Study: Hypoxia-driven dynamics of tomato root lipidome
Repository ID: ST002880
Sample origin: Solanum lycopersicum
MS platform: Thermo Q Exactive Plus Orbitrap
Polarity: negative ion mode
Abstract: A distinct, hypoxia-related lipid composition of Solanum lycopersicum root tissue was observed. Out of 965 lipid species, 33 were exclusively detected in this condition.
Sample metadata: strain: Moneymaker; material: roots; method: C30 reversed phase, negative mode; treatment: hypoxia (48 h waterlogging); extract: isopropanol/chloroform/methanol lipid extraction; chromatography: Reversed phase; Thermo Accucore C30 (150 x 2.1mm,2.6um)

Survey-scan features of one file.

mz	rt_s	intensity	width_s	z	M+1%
101.9322	2309	3.9e5	66	1	7
312.8361	2309	3.8e5	8	1	20
228.9053	2309	2.9e5	15	-	-
161.9174	2309	1.4e5	15	1	14
328.8309	2309	1.2e5	6	-	-
326.8881	2309	9.3e4	8	-	-
144.8653	2309	8.2e4	23	-	-
150.8884	2309	7.5e4	22	-	-
274.8956	2311	4.7e5	13	-	-
224.8797	2311	3.9e5	26	-	-
134.8935	2311	3.6e5	6	-	-
190.8875	2311	2.8e5	20	-	-
242.9055	2311	1.8e5	13	-	-
275.8954	2311	1.1e5	13	-	-
189.8881	2311	1.1e5	23	-	-
160.9781	2311	7.5e4	30	-	-
246.8234	2311	6.7e4	12	-	-
202.8566	2311	6.7e4	21	-	-
336.8555	2313	4.4e5	12	1	14
334.8545	2313	3.6e5	12	-	-
333.8557	2313	3.1e5	11	-	-
330.8568	2313	2.8e5	11	1	10
130.9277	2313	2.7e5	19	-	-
335.8559	2313	2.3e5	11	-	-
187.8879	2313	1.7e5	27	-	-
351.9069	2313	1.3e5	18	1	25
102.9305	2313	1.1e5	23	-	-
115.9151	2313	9.3e4	17	-	-
116.9671	2313	6.6e4	12	-	-
228.8533	2314	1.4e5	21	-	-
379.9382	2314	6.9e4	26	1	25
260.8434	2314	5.7e4	15	-	-
144.9282	2316	9.9e4	80	-	-
193.0375	2316	6.0e4	17	-	-
100.9245	2317	3.6e5	17	-	-
134.9205	2317	1.5e5	14	-	-
236.0825	2317	8.3e4	27	-	-
128.9272	2317	6.6e4	35	-	-
117.9177	2318	4.1e5	27	-	-
417.8757	2318	2.6e5	21	1	42
144.9160	2318	8.8e4	17	-	-
118.9228	2319	3.3e5	26	-	-
144.9777	2319	7.6e4	6	-	-
144.9165	2320	9.6e4	24	-	-
115.9591	2320	8.7e4	9	-	-
101.9399	2321	9.4e4	19	-	-
148.9378	2321	9.0e4	42	-	-
117.9349	2322	5.6e5	7	-	-
162.8923	2326	7.8e4	26	-	-
144.8660	2327	7.2e4	10	-	-
131.9143	2328	2.4e5	12	-	-
144.9164	2328	8.4e4	17	-	-
134.8935	2329	3.7e5	3	-	-
113.0229	2330	7.6e4	5	-	-
193.9304	2330	7.2e4	12	-	-
130.9276	2331	2.3e5	24	-	-
115.9151	2332	9.8e4	26	-	-
144.8658	2332	6.9e4	7	-	-
100.9244	2334	2.6e5	5	-	-
134.8935	2334	3.7e5	4	-	-
115.9587	2335	6.5e4	4	-	-
144.8662	2337	7.2e4	3	-	-
117.9176	2338	3.0e5	3	-	-
100.9244	2338	2.5e5	13	-	-
115.9153	2338	8.7e4	11	-	-
131.9143	2339	2.3e5	6	-	-
117.9349	2340	5.0e5	17	-	-
115.9603	2340	7.9e4	16	-	-
118.9313	2340	6.4e4	42	-	-
118.9227	2342	3.5e5	5	-	-
117.9237	2342	1.1e5	20	-	-
144.9163	2342	1.1e5	16	-	-
144.9173	2342	9.7e4	11	-	-
115.9152	2342	8.9e4	17	-	-
115.9158	2342	7.5e4	8	-	-
113.9248	2342	5.5e5	10	-	-
115.8792	2342	7.4e4	9	-	-
144.8665	2342	7.1e4	10	-	-
113.0230	2344	6.9e4	14	-	-
144.9791	2344	7.1e4	33	-	-
117.9176	2345	3.3e5	7	-	-
115.9588	2345	5.9e4	5	-	-
142.9277	2350	5.4e5	9	-	-
144.8647	2350	6.7e4	9	-	-
117.9177	2351	3.5e5	3	-	-
113.9248	2352	5.4e5	4	-	-
144.9797	2352	6.9e4	6	-	-
115.9152	2354	7.9e4	9	-	-
148.9378	2354	7.7e4	4	-	-
134.8933	2355	4.4e5	5	-	-
117.9177	2355	3.4e5	5	-	-
134.9205	2355	1.4e5	28	-	-
131.9143	2356	2.6e5	33	-	-
144.9173	2356	1.0e5	4	-	-
115.9157	2356	8.7e4	2	-	-
115.8789	2356	8.6e4	7	-	-
144.8657	2356	7.2e4	7	-	-
115.9597	2358	9.3e4	8	-	-
113.0230	2358	8.3e4	10	-	-
144.9784	2358	8.0e4	12	-	-
193.9315	2358	6.1e4	3	-	-
117.9349	2359	5.5e5	8	-	-
100.9245	2359	3.0e5	8	-	-
115.9149	2360	9.7e4	5	-	-
144.9163	2360	9.3e4	11	-	-
148.9378	2361	8.2e4	60	-	-
101.9399	2362	1.3e5	84	-	-
128.9272	2362	6.3e4	28	-	-
130.9276	2362	2.3e5	14	-	-
115.9153	2362	1.0e5	8	-	-
134.8933	2363	4.7e5	7	-	-
144.9163	2363	9.8e4	28	-	-
115.8797	2363	7.4e4	8	-	-
213.9179	2363	5.9e4	17	-	-
116.9236	2364	6.7e4	24	-	-
144.9174	2364	9.6e4	21	-	-
113.9250	2365	4.5e5	3	-	-
117.9177	2367	3.8e5	7	-	-
115.9151	2367	8.6e4	7	-	-
115.8780	2367	7.9e4	6	-	-
101.9322	2368	3.0e5	11	-	-
144.8666	2368	7.3e4	8	-	-
193.9304	2368	6.6e4	3	-	-
117.9177	2369	3.6e5	3	-	-
134.9205	2369	1.3e5	8	-	-
115.9604	2370	7.6e4	11	-	-
115.9152	2371	9.8e4	11	-	-
144.9797	2371	6.3e4	7	-	-
115.8779	2373	6.0e4	5	-	-
144.9782	2374	7.8e4	9	-	-
113.0230	2374	6.3e4	3	-	-
115.9594	2375	8.3e4	8	-	-
134.8933	2375	4.3e5	4	-	-
117.9177	2375	3.5e5	6	-	-
115.9154	2376	8.9e4	9	-	-
115.8790	2377	8.2e4	4	-	-
144.8659	2377	7.5e4	4	-	-
117.9177	2378	3.8e5	2	-	-
134.9205	2378	1.5e5	33	-	-
117.9237	2378	1.2e5	26	-	-
115.9152	2378	9.3e4	10	-	-
113.0229	2378	7.0e4	3	-	-
118.9313	2379	6.8e4	19	-	-
117.9177	2380	3.6e5	8	-	-
144.9791	2380	7.5e4	8	-	-
100.9245	2383	2.4e5	4	-	-
115.9154	2384	8.0e4	9	-	-
115.8796	2387	7.9e4	4	-	-
134.8933	2388	4.1e5	6	-	-
117.9177	2388	3.4e5	2	-	-
144.9166	2388	9.7e4	8	-	-
115.9152	2388	9.3e4	12	-	-
117.9349	2388	5.5e5	6	-	-
193.9305	2389	6.6e4	6	-	-
117.9177	2391	4.0e5	5	-	-
118.9313	2391	5.8e4	2	-	-
134.8933	2393	4.4e5	7	-	-
144.9165	2393	9.3e4	12	1	17
100.9245	2394	2.7e5	14	-	-
117.9349	2396	5.6e5	10	-	-
115.8788	2396	9.2e4	15	-	-
144.8657	2396	8.5e4	15	-	-
193.9305	2396	7.9e4	7	-	-
115.9146	2397	8.5e4	4	-	-
117.9177	2399	3.9e5	11	-	-
101.9322	2399	3.2e5	13	-	-
144.9166	2399	9.6e4	13	-	-
113.0230	2399	7.1e4	6	-	-
100.9244	2400	2.6e5	4	-	-
115.9150	2400	9.4e4	18	-	-
144.9165	2400	8.9e4	9	-	-
144.9785	2400	8.2e4	12	-	-
100.9244	2403	2.2e5	2	-	-
117.9349	2405	5.3e5	6	-	-
116.9236	2405	5.8e4	28	-	-
144.9282	2405	1.0e5	38	-	-
144.9172	2405	8.9e4	3	-	-
134.9205	2408	1.1e5	6	-	-
113.0229	2408	6.3e4	5	-	-
130.9277	2409	2.5e5	50	-	-
115.8796	2409	9.3e4	8	-	-
134.8933	2410	4.3e5	13	-	-
117.9177	2410	4.2e5	7	-	-
131.9143	2410	2.4e5	40	-	-
144.9169	2410	1.0e5	19	-	-
115.9595	2411	9.0e4	19	-	-
115.9154	2413	8.4e4	11	-	-
115.8779	2413	7.0e4	5	-	-
117.9237	2413	1.2e5	56	-	-
101.9399	2413	1.2e5	33	-	-
118.9313	2417	6.5e4	27	-	-
117.9349	2419	5.6e5	12	-	-
117.9177	2419	3.8e5	10	-	-
144.8657	2419	7.6e4	5	-	-
160.9781	2419	6.6e4	49	-	-
101.9322	2419	3.4e5	17	-	-
144.9163	2419	9.9e4	16	-	-
115.9150	2419	9.8e4	15	-	-
115.9605	2419	8.0e4	2	-	-
160.9172	2420	3.2e5	30	-	-
193.9304	2420	8.0e4	11	-	-
148.9378	2420	7.4e4	6	-	-
113.0230	2420	7.2e4	6	-	-
160.9781	2425	6.4e4	35	-	-
115.9603	2426	7.0e4	4	-	-
116.9237	2426	6.0e4	20	-	-
117.9177	2426	3.9e5	4	-	-
130.9277	2426	2.4e5	16	-	-
144.9166	2429	9.4e4	13	-	-
115.8789	2429	9.1e4	8	-	-
115.9155	2429	8.8e4	20	-	-
144.9799	2429	6.9e4	6	-	-
144.8651	2430	7.7e4	6	1	13
101.9322	2431	3.4e5	4	-	-
115.9596	2431	9.0e4	8	-	-
144.9782	2431	8.5e4	9	-	-
113.0229	2431	8.3e4	6	-	-
130.9277	2434	2.4e5	4	-	-
134.8934	2435	4.7e5	14	-	-
117.9177	2435	4.0e5	20	-	-
115.8797	2435	8.5e4	6	-	-
101.9323	2436	3.5e5	11	-	-
144.9167	2436	1.0e5	20	-	-
115.9152	2436	9.7e4	18	-	-
131.9143	2437	2.4e5	5	-	-
100.9245	2437	2.4e5	2	-	-
115.9607	2438	6.0e4	3	-	-
131.9143	2442	2.1e5	8	-	-
134.9205	2442	1.3e5	14	-	-
115.9591	2442	7.2e4	4	-	-
144.9800	2443	5.8e4	4	-	-
101.9322	2444	3.0e5	2	-	-
115.8788	2444	8.3e4	5	-	-
144.8657	2444	7.4e4	5	-	-
117.9349	2445	5.4e5	2	-	-
113.9248	2446	5.6e5	6	-	-
117.9349	2447	4.5e5	3	-	-
193.9304	2447	6.6e4	8	-	-
115.9150	2448	8.4e4	4	-	-
144.9167	2450	9.5e4	23	-	-
115.8795	2450	9.0e4	9	-	-
144.8668	2452	7.5e4	7	-	-
101.9323	2453	3.2e5	8	-	-
115.9602	2453	8.7e4	11	-	-
190.9274	2453	7.6e4	109	-	-
117.9349	2453	5.5e5	7	-	-
115.9153	2453	9.3e4	11	-	-
130.9277	2454	2.4e5	20	-	-
144.9794	2454	8.0e4	9	-	-
134.8933	2455	4.1e5	6	-	-
193.9305	2455	7.4e4	5	-	-
148.9378	2455	7.4e4	37	-	-
